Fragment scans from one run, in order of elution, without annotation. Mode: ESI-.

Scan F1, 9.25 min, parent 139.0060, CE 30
strong (>30%): 96.9589 139.0060
weak (<5%): 101.8779 135.0914

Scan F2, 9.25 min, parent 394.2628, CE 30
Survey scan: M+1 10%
strong (>30%): 90.4055 96.3947 100.1079 131.4683 170.4339 219.3169 307.4031 326.1890

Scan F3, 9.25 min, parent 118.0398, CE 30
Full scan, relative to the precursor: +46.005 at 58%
strong (>30%): 91.0288 118.0398
medium (5-30%): 100.9245

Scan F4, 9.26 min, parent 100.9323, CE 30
strong (>30%): 99.9246 100.9323
weak (<5%): 100.9528

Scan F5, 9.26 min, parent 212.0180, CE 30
strong (>30%): 146.0964 148.1122
medium (5-30%): 92.0494 136.0428 141.0005 156.0114

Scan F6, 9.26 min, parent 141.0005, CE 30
strong (>30%): 74.1990 134.1141

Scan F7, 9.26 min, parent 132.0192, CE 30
strong (>30%): 77.0134 91.0289 117.0760

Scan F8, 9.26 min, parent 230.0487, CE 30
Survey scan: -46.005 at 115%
strong (>30%): 85.1292 175.5502 218.7453 218.7648

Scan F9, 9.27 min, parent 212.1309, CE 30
strong (>30%): 141.0004 146.0965 148.1122
medium (5-30%): 92.0494 136.0427 156.0116

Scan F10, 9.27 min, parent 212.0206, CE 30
strong (>30%): 146.0965 148.1121
medium (5-30%): 92.0493 134.0268 136.0427 141.0004 156.0116

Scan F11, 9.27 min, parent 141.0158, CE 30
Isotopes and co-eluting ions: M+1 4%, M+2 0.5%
strong (>30%): 119.3594 123.9093

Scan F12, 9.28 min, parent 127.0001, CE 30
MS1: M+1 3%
strong (>30%): 72.7276 80.3638 80.9078 81.0955

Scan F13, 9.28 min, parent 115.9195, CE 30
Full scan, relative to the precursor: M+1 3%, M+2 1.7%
strong (>30%): 115.9194
medium (5-30%): 89.0132 94.9104 99.9247

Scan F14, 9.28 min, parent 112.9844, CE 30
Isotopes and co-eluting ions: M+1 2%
strong (>30%): 77.4283

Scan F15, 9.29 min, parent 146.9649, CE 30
strong (>30%): 71.8564 100.6805 105.1622

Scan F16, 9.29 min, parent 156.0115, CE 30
strong (>30%): 92.0493 156.0115
weak (<5%): 79.9800 129.0441

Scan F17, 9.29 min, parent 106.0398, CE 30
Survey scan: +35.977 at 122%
strong (>30%): 106.0398

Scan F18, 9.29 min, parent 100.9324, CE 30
strong (>30%): 100.9323
weak (<5%): 83.9294

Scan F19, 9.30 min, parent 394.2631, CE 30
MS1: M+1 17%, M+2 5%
strong (>30%): 217.5873 383.7953
medium (5-30%): 81.6771 94.2473 105.5141

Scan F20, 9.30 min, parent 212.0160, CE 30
strong (>30%): 141.0005 146.0964 148.1122
medium (5-30%): 92.0493 136.0426 156.0116

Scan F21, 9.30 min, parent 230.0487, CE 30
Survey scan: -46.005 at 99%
strong (>30%): 87.4016 95.2121 184.0430 218.0671

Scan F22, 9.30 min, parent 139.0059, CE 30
strong (>30%): 96.9589 139.0061
medium (5-30%): 79.1262 82.8705
weak (<5%): 72.5142

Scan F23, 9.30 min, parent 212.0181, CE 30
strong (>30%): 141.0004 146.0965 148.1122
medium (5-30%): 92.0493 134.0268 136.0427 156.0114 212.0144

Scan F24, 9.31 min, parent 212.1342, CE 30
strong (>30%): 146.0965 148.1122
medium (5-30%): 92.0492 136.0428 141.0005 156.0114

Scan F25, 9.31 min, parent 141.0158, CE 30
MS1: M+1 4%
strong (>30%): 90.8761 132.7749

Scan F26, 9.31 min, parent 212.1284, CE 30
strong (>30%): 146.0965 148.1122
medium (5-30%): 92.0493 136.0426 141.0004 156.0115

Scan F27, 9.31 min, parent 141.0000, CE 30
strong (>30%): 71.5585 76.3075 91.5630 103.7218 114.0080 122.8066

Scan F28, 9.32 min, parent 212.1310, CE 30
strong (>30%): 92.0493 146.0964 148.1122
medium (5-30%): 136.0427 141.0004 156.0114 212.1344

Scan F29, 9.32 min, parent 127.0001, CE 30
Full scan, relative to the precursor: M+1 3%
strong (>30%): 100.9151 105.8926

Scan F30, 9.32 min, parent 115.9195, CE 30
strong (>30%): 115.9196
medium (5-30%): 89.0131 99.9244
weak (<5%): 112.8979

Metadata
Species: Homo sapiens
MS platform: Thermo Q Exactive HF hybrid Orbitrap
Sample: mass range: lowmz; material: iPSC-derived cardiomyocytes; genotype: HADHA knockout; treatment: fatty acid supplementation; time: 6 days; method: reversed phase C18, negative mode
Title: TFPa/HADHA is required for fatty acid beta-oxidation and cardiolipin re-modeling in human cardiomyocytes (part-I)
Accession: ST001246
